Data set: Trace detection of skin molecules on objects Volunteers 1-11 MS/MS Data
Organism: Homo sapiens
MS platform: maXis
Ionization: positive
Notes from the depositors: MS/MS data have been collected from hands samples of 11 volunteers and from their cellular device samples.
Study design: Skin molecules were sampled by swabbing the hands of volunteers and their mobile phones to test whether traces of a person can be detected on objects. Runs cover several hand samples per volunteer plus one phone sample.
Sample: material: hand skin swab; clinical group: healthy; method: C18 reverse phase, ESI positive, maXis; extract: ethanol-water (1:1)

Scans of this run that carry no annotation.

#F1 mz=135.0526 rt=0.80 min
**++++ [> 50 %]** 135.0529
**+++ [15–50 %]** 93.0351 103.0712 114.0210 114.0444 120.0298 121.0343 122.0352 126.0209
**++ [4–15 %]** 91.9993 124.0394

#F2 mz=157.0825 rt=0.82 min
**++++ [> 50 %]** 157.0824
**+++ [15–50 %]** 97.0634 102.0897 110.0738 142.9889 147.0853
**++ [4–15 %]** 93.0727 95.0847 99.0427 113.0991 121.9990 124.0461 133.9785 135.0569 139.1119 140.0768 140.9538 147.0394

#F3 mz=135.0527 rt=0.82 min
**++++ [> 50 %]** 135.0528
**+++ [15–50 %]** 89.0568 93.0376 103.0749 106.9866 108.0549 111.0442 115.0449 117.0934 123.0579 129.0283
**++ [4–15 %]** 128.1690

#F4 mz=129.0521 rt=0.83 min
**++++ [> 50 %]** 129.0526
**+++ [15–50 %]** 83.0196 111.0428 113.0735 127.0120
**++ [4–15 %]** 83.0559 86.0625 97.9964 101.0179 101.0547 108.0404 111.1049 111.9704 114.9639 116.9342 118.0141 118.8388
**+ [≤ 4 %]** 83.9118

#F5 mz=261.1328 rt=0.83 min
**++++ [> 50 %]** 261.1342
**+++ [15–50 %]** 85.0653 97.0673 132.1041 136.1617 152.1158 165.0877 176.9780 187.0880 188.0796 197.0181 201.0106 203.0378 219.0178 222.0600 245.1341 247.0780 248.1953

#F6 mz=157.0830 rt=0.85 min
**++++ [> 50 %]** 157.0816
**+++ [15–50 %]** 97.0634 98.0948 102.0319 102.0641 102.0882 118.0228 121.1021 130.0651 133.9802 139.0159 139.0711 141.0577 142.0539 142.9847 144.0205 144.0760 155.0860

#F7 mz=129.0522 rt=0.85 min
**++++ [> 50 %]** 129.0527
**+++ [15–50 %]** 83.0830 101.0819 111.0808 113.0731 114.0444 118.0076 127.0143
**++ [4–15 %]** 114.0232 117.0417

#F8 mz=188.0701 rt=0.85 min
**++++ [> 50 %]** 146.0610 188.0725
**+++ [15–50 %]** 118.0552 124.1215 127.0770 134.0579 144.0733 145.0349 145.1355 145.8120 147.0711 152.9583 165.0877 166.9636 166.9816 178.0963
**++ [4–15 %]** 163.9983 179.0451

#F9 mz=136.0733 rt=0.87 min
**++++ [> 50 %]** 136.0732
**+++ [15–50 %]** 93.0351
**++ [4–15 %]** 88.0219 114.0444 124.0106 124.0332 134.0555
**+ [≤ 4 %]** 116.1204

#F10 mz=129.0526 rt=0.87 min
**++++ [> 50 %]** 129.0531
**+++ [15–50 %]** 85.9462 86.0181 88.9254 101.0598 105.0370 112.0502 113.0683 117.0201 118.0054 125.0493 127.0074 127.0299
**++ [4–15 %]** 103.9980

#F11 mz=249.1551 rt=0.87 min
**++++ [> 50 %]** 136.0738
**+++ [15–50 %]** 114.0933 135.0597 137.0567 137.0772 145.0180 153.0591 154.0844 156.8818 160.0388 177.0493 203.0384 204.0333 213.0165 231.0608 249.1530
**++ [4–15 %]** 191.0258 221.0621

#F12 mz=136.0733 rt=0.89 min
**++++ [> 50 %]** 136.0733
**++ [4–15 %]** 86.0568 93.0380 96.8674 98.9752 105.0369 107.0825 112.8664 115.0255 119.0837 124.9980 130.9578

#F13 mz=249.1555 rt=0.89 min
**++++ [> 50 %]** 136.0738
**+++ [15–50 %]** 133.1060 155.1477 181.0650 231.0656 242.9650 249.1583
**++ [4–15 %]** 89.0848 117.0931 134.0048 187.0279 203.0400 208.0155 217.0586 226.9708 229.9439 231.2153 246.0594

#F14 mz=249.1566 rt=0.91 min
**++++ [> 50 %]** 136.0736
**+++ [15–50 %]** 114.0914 135.0508 249.1552
**++ [4–15 %]** 91.8924 111.0398 132.0641 135.0845 137.0785 145.1329 154.0844 172.0280 173.1279 175.1647 183.0294 203.0287 205.1199 230.1340

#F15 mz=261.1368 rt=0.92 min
**++++ [> 50 %]** 261.1331
**+++ [15–50 %]** 86.0937 90.0750 114.0847 130.0604 132.1007 163.0291 167.0713 176.9830 190.0949 190.1361 203.0281 203.0769 204.0389 217.8593 221.0739 238.0731 244.1321

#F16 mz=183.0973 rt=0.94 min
**++++ [> 50 %]** 183.0995
**+++ [15–50 %]** 81.0687 97.9945 123.0801 129.0939 141.9616 142.0185 142.9634 159.9695 165.1338 167.1051
**++ [4–15 %]** 113.9660 114.9533 124.0706 136.0713 164.9882 165.0904 166.1423

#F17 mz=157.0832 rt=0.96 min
**++++ [> 50 %]** 157.0843
**+++ [15–50 %]** 97.0046 106.9907 115.0171 120.0407 122.0341 124.0217 124.0461 124.9715 125.0961 129.0305 133.9819 134.9829 139.0781 139.1039 139.9567 142.9799 144.0783

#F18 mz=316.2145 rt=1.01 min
**++++ [> 50 %]** 314.6907 316.2155
**+++ [15–50 %]** 102.0916 136.0921 145.0996 157.0788 172.0360 186.9221 188.0734 195.0798 205.0937 219.0973 242.8693 255.1492 256.9409 283.1420 302.7503 303.0446

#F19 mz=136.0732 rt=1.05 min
**++++ [> 50 %]** 136.0729
**++ [4–15 %]** 93.0372 97.9963 104.9738 115.8376 124.0526 124.9714 132.9731 134.0463
**+ [≤ 4 %]** 89.0605 123.8910

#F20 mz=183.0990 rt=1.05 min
**++++ [> 50 %]** 97.9671 183.1000
**+++ [15–50 %]** 86.0624 105.9583 119.9600 121.1042 125.9851 133.9864 141.9578 142.9611 142.9917 146.0497 149.0308 151.1091 158.9687 159.9720 163.0418 164.9751

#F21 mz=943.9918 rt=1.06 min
**++++ [> 50 %]** 943.9920
**+++ [15–50 %]** 141.9519 200.0443 472.8724 590.6620 602.7349 637.9485 642.7986 690.5338 700.2891 787.1769 787.6066 798.7983 818.8953 828.9258 848.8743 860.0599 913.6986

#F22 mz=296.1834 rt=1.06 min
**++++ [> 50 %]** 183.0958
**+++ [15–50 %]** 167.8795 183.0644 185.1072 188.9915 193.0349 209.9967 226.9469 239.2407 243.0085 252.9584 254.0382 260.0680 272.0642 276.1242 277.2060 284.2002 296.1831

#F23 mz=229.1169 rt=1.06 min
**++++ [> 50 %]** 135.1145 229.1208
**+++ [15–50 %]** 86.0993 107.9845 113.0905 115.0938 116.0710 130.1262 147.9353 151.0724 155.1131 157.0487 160.0262 164.9418 183.1154 201.9533 203.0344 211.1164

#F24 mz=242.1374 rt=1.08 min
**++++ [> 50 %]** 129.0492
**+++ [15–50 %]** 97.9648 103.0045 106.0791 131.0581 141.9613 157.0836 166.1753 173.0599 176.9883 177.1286 183.1023 185.1126 188.0030 205.1996 209.1645 219.2000

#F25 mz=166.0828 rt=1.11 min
**++++ [> 50 %]** 84.9574 125.9859 143.9983
**+++ [15–50 %]** 114.0890 120.0778 120.9818 125.9495 130.9671 149.0867 163.0978

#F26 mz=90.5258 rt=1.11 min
**++++ [> 50 %]** 79.0175 88.0228
**+++ [15–50 %]** 87.5262 88.5245 90.5268

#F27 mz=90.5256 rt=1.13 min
**++++ [> 50 %]** 88.0218
**+++ [15–50 %]** 79.0181 88.5228 90.5280

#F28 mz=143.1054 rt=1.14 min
**++++ [> 50 %]** 143.1084
**+++ [15–50 %]** 84.9630 116.0069 119.0514 123.0050 125.0965 125.9875 131.0014 140.0462
**++ [4–15 %]** 131.8473 135.1425

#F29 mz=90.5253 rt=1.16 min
**++++ [> 50 %]** 79.0170 88.0236
**+++ [15–50 %]** 87.2883 88.5228 90.5290
**++ [4–15 %]** 88.0892

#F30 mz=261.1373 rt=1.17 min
**++++ [> 50 %]** 86.0957 225.0665 229.1186 231.1431 261.1338
**+++ [15–50 %]** 99.0130 113.0568 132.1017 173.0602 196.9176 198.1111 201.1911 216.0521 224.0412 244.1098 244.9100 249.9311 258.1538

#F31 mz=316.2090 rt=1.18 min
**++++ [> 50 %]** 316.2088
**+++ [15–50 %]** 114.0848 125.0338 133.0535 175.1044 188.0535 199.0472 216.1515 233.0642 239.2379 247.1217 258.1283 274.9723 277.0540 287.1520 314.2287
**++ [4–15 %]** 206.0955 235.0481

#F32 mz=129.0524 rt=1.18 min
**++++ [> 50 %]** 129.0503
**+++ [15–50 %]** 98.9932 99.0882 107.0586 117.0525 126.0054 127.0098

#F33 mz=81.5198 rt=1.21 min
**++++ [> 50 %]** 79.0181

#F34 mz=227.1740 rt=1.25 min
**++++ [> 50 %]** 114.0912
**+++ [15–50 %]** 94.0267 97.9943 115.0962 129.9130 130.9738 135.1145 138.9349 166.9582 183.1194 184.9854 210.1580
**++ [4–15 %]** 87.0634 96.0996 135.9434 167.0995 183.0240 211.0354

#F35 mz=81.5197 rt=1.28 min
**++++ [> 50 %]** 79.0170

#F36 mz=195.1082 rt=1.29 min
**++++ [> 50 %]** 135.0535 136.0730
**+++ [15–50 %]** 97.0086 106.0506 114.0934 133.9774 136.1038 137.0784 142.0587 144.0999 146.0643 149.9527 153.9439 154.0821 157.0340 165.0647 171.0098 172.1091

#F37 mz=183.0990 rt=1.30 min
**++++ [> 50 %]** 97.9674 159.9681 183.0998
**+++ [15–50 %]** 97.0321 98.9655 105.0290 117.9796 121.0672 123.0778 133.9797 140.9633 141.9593 143.9577 146.0475 152.1502 164.9593 165.0903 170.9864

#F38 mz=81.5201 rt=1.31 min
**++++ [> 50 %]** 75.0133 79.0162

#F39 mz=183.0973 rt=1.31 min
**++++ [> 50 %]** 159.9688 173.0497 183.0983
**+++ [15–50 %]** 89.9355 91.1012 95.0828 97.9680 116.0069 128.1060 137.1312 139.1110 140.9562 141.9553 163.9601 164.9651 167.1092 174.9623 176.9833

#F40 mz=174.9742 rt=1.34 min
**++++ [> 50 %]** 174.9716
**+++ [15–50 %]** 101.9498 106.9950 111.0234 111.9242 125.0029 128.9856 134.9855 136.0714 151.0753 156.9639 158.9742 159.0921 160.0745
**++ [4–15 %]** 98.1325 140.9706

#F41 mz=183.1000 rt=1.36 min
**++++ [> 50 %]** 141.9595 183.0967
**+++ [15–50 %]** 84.9572 97.9707 105.0351 113.9638 121.1153 124.9738 125.1340 131.9638 159.9706 167.1950 172.9713 177.1765
**++ [4–15 %]** 123.0315 133.0214 158.9790

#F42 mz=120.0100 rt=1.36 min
**++++ [> 50 %]** 108.0413 120.0131
**+++ [15–50 %]** 78.9817 102.9662

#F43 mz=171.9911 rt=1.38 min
**++++ [> 50 %]** 114.0894
**+++ [15–50 %]** 113.0906 123.0072 125.9853 129.9948 130.0220 132.0025 134.9413 142.9847 144.0007 148.0323 150.0281 151.0848 152.9608 155.1083
**++ [4–15 %]** 113.0695

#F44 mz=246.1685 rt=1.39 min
**++++ [> 50 %]** 135.0547 136.0729 246.1658
**+++ [15–50 %]** 100.1184 121.0431 132.8998 135.0846 159.9308 167.9957 181.0519 184.9721 187.0931 193.1208 194.8660 200.1965 203.0355 203.9255 214.1240

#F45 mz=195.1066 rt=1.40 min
**++++ [> 50 %]** 135.0523 136.0733
**+++ [15–50 %]** 83.0214 97.9886 108.0839 112.0883 136.0364 137.0940 146.0139 154.0870 163.0370 169.0440 176.0769 177.1580 178.1627 182.0919 182.1187 195.1082

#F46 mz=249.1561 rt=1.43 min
**++++ [> 50 %]** 136.0739
**+++ [15–50 %]** 109.1034 135.0525 203.0316 207.1559 208.9402 249.1534
**++ [4–15 %]** 113.9806 148.0563 153.0221 170.0278 180.9474 183.0940 204.1639 205.0886 214.9103 228.0749 231.0643

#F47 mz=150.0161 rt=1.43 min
**++++ [> 50 %]** 118.0097 132.0029 140.0648
**+++ [15–50 %]** 122.0230 128.0133 134.9458 136.9936

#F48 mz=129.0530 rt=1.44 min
**++++ [> 50 %]** 117.0157 118.0075 129.0535
**+++ [15–50 %]** 84.0520

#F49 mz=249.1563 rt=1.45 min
**++++ [> 50 %]** 136.0742 249.1526
**+++ [15–50 %]** 135.0533 191.1015 226.0398
**++ [4–15 %]** 95.0865 117.0866 136.0500 137.0820 154.0768 163.0308 180.9504 192.0329 203.9450 207.1128 225.0451 231.0613
**+ [≤ 4 %]** 207.0670

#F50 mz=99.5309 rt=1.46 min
**++++ [> 50 %]** 79.0168 88.0255 96.0099 97.0221
**+++ [15–50 %]** 87.0040

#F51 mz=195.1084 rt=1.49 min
**++++ [> 50 %]** 136.0748
**+++ [15–50 %]** 82.0294 83.0193 99.0623 102.0439 121.0692 128.0428 134.9458 134.9943 135.0547 135.0798 137.0677 151.0993 154.9298 158.9637
**++ [4–15 %]** 125.0915 153.0737 171.8506

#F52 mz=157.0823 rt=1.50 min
**++++ [> 50 %]** 133.9785 141.0902 142.9840 157.0842
**+++ [15–50 %]** 97.0693 106.9640 106.9888 115.9683 125.0360 128.9425 139.0172 139.0734 139.9967 153.9537 155.0686
**++ [4–15 %]** 82.0241 155.0265

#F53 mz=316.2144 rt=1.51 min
**++++ [> 50 %]** 102.0942 133.0971 151.0701 157.0763 158.1199 180.9476 198.9602 199.0135 205.0574 205.0859 216.1252 242.0702 256.0554 277.2129 279.0305 285.1031 286.2393 295.0584

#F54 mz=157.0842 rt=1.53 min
**++++ [> 50 %]** 89.0661 136.0479 157.0813
**+++ [15–50 %]** 93.0688 97.9668 105.0472 115.0448 116.9706 131.9773 139.0733 140.0060

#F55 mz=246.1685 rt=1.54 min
**++++ [> 50 %]** 85.0303 136.0719 155.0733 246.1679
**+++ [15–50 %]** 128.9806 135.0497 146.0544 174.0922 184.9798 201.0807 203.0327 204.9403

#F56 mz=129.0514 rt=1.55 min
**++++ [> 50 %]** 129.0498
**+++ [15–50 %]** 97.9883 110.9789
**++ [4–15 %]** 82.0635

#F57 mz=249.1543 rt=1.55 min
**++++ [> 50 %]** 136.0744
**+++ [15–50 %]** 135.0510 135.0705 137.0820 154.0830 170.9314 203.0059 203.0285 203.0512 205.0826 221.0323 225.1257 231.0610 232.0779 232.8724 233.0637 247.1993 249.1557

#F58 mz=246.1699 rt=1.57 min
**++++ [> 50 %]** 97.0653 100.9899 135.0568 136.0754 143.9948 154.0795 161.0974 206.0439 216.9270 229.0131 238.9671
**+++ [15–50 %]** 187.1070 203.0374
**++ [4–15 %]** 108.1003

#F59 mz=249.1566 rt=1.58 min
**++++ [> 50 %]** 136.0743
**+++ [15–50 %]** 133.0465 135.0533 135.0684 176.1586 176.9646 181.1188 183.0430 191.1193 207.1331 213.0514 216.0432 228.1291 231.0628 238.0856 244.9658 249.1557
**++ [4–15 %]** 228.2673

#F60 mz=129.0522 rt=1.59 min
**++++ [> 50 %]** 108.9977 110.0092 111.0819 114.0275 116.0112 126.9941 127.0098
**+++ [15–50 %]** 120.0234
